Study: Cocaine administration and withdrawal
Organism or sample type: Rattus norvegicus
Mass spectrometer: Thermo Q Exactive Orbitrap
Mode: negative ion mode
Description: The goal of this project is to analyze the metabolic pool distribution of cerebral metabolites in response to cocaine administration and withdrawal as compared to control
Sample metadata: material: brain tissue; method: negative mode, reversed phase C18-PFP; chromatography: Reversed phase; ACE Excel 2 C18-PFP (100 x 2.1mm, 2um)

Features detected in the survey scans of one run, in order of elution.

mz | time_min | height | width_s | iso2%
574.0 | 2.15 | 1.0e5 | 1 | -
365.1 | 2.16 | 2.9e5 | 2 | 6
559.9 | 2.16 | 1.0e5 | 2 | 14
573.2 | 2.16 | 4.7e4 | 2 | -
412.1 | 2.16 | 2.6e5 | 2 | 6
568.8 | 2.16 | 9.3e4 | 2 | -
411.2 | 2.16 | 7.2e4 | 2 | -
549.2 | 2.16 | 4.0e4 | 2 | -
203.1 | 2.17 | 2.3e6 | 2 | 1
407.0 | 2.17 | 7.2e5 | 2 | 3
544.1 | 2.17 | 2.5e5 | 2 | 6
272.1 | 2.17 | 1.5e5 | 2 | 4
427.2 | 2.17 | 9.8e4 | 2 | -
429.2 | 2.17 | 8.0e4 | 2 | 11
633.3 | 2.17 | 7.6e4 | 2 | -
827.6 | 2.17 | 4.5e4 | 2 | 10
839.2 | 2.17 | 3.9e4 | 2 | 17
518.2 | 2.18 | 4.8e4 | 2 | -
222.1 | 2.19 | 4.5e4 | 2 | -
258.1 | 2.19 | 4.3e4 | 2 | -
356.2 | 2.22 | 4.2e5 | 2 | 4
712.9 | 2.22 | 1.5e5 | 2 | 11
414.2 | 2.25 | 4.9e4 | 2 | -
249.1 | 2.26 | 1.9e5 | 2 | 2
499.0 | 2.26 | 5.2e4 | 2 | -
176.0 | 2.27 | 1.1e5 | 3 | -
194.0 | 2.29 | 1.2e6 | 2 | 1
388.9 | 2.29 | 1.1e5 | 2 | 4
389.2 | 2.38 | 7.3e4 | 2 | 8
354.2 | 2.39 | 1.9e5 | 2 | -
224.0 | 2.43 | 3.8e4 | 2 | -
231.1 | 2.44 | 4.8e4 | 2 | -
380.1 | 2.50 | 3.0e5 | 2 | 4
309.0 | 2.57 | 7.8e4 | 2 | 7
486.2 | 2.58 | 5.3e4 | 4 | 13
486.1 | 2.59 | 5.1e4 | 3 | 13
414.1 | 2.60 | 5.2e4 | 3 | -
225.2 | 2.61 | 5.4e4 | 22 | -
389.1 | 2.63 | 6.3e5 | 2 | 8
194.1 | 2.63 | 6.1e4 | 2 | -
424.1 | 2.68 | 4.6e4 | 8 | 14
422.1 | 2.69 | 7.3e4 | 5 | -
446.1 | 2.72 | 1.6e5 | 2 | 9
414.1 | 2.72 | 1.3e6 | 2 | 3
828.9 | 2.72 | 2.8e5 | 2 | 12
814.9 | 2.72 | 7.3e4 | 2 | -
851.1 | 2.72 | 4.1e4 | 2 | -
187.0 | 2.73 | 1.1e5 | 2 | 7
378.1 | 2.75 | 6.4e4 | 3 | -
400.2 | 2.76 | 1.5e5 | 2 | 7
380.2 | 2.76 | 5.3e4 | 3 | -
265.1 | 2.81 | 5.3e4 | 2 | 10
337.2 | 2.87 | 4.4e4 | 2 | 13
336.0 | 2.88 | 4.8e4 | 2 | -
198.0 | 2.88 | 4.2e6 | 2 | -
200.0 | 2.88 | 1.4e6 | 2 | 1
396.9 | 2.88 | 9.1e5 | 2 | -
419.1 | 2.88 | 1.1e5 | 2 | -
396.2 | 2.88 | 8.5e4 | 3 | -
820.9 | 2.88 | 8.2e4 | 2 | -
421.2 | 2.88 | 5.6e4 | 2 | -
823.0 | 2.88 | 5.1e4 | 2 | -
618.2 | 2.88 | 4.6e4 | 2 | -
398.8 | 2.89 | 5.6e5 | 2 | 19
471.2 | 2.89 | 3.7e5 | 2 | 10
319.0 | 2.89 | 1.2e5 | 2 | 8
517.7 | 2.89 | 8.3e4 | 2 | -
818.9 | 2.89 | 6.7e4 | 2 | -
620.2 | 2.89 | 4.3e4 | 3 | -
302.2 | 2.90 | 4.6e4 | 2 | -
736.0 | 2.91 | 5.1e4 | 2 | -
606.0 | 2.92 | 1.5e5 | 2 | -
537.2 | 2.92 | 1.1e5 | 3 | 9
898.0 | 2.92 | 9.7e4 | 2 | -
360.1 | 2.93 | 5.8e5 | 4 | -
245.1 | 2.93 | 3.8e5 | 2 | 2
720.9 | 2.93 | 3.3e5 | 4 | -
723.0 | 2.93 | 2.2e5 | 4 | 20
362.1 | 2.93 | 1.9e5 | 4 | 3
607.9 | 2.93 | 4.9e4 | 2 | 11
491.1 | 2.93 | 4.6e4 | 2 | 13
743.2 | 2.93 | 5.9e4 | 3 | -
745.2 | 2.93 | 4.1e4 | 4 | -
720.3 | 2.94 | 4.2e4 | 5 | -
735.9 | 2.99 | 7.0e4 | 2 | -
738.0 | 2.99 | 3.9e4 | 2 | 9
255.1 | 2.99 | 6.9e5 | 2 | 2
750.9 | 2.99 | 2.7e5 | 2 | 18
375.2 | 2.99 | 5.4e4 | 2 | -
704.9 | 2.99 | 5.4e4 | 2 | -
726.1 | 3.01 | 9.5e4 | 2 | 14
528.3 | 3.01 | 9.4e4 | 2 | 8
350.1 | 3.02 | 1.5e5 | 2 | 8
471.2 | 3.02 | 4.7e4 | 2 | 14
265.1 | 3.06 | 1.2e6 | 2 | 6
530.9 | 3.06 | 3.9e5 | 2 | 13
293.1 | 3.09 | 9.2e4 | 3 | 8
242.0 | 3.12 | 9.1e5 | 2 | -
244.0 | 3.12 | 7.8e5 | 2 | 1
484.8 | 3.12 | 1.7e5 | 2 | -
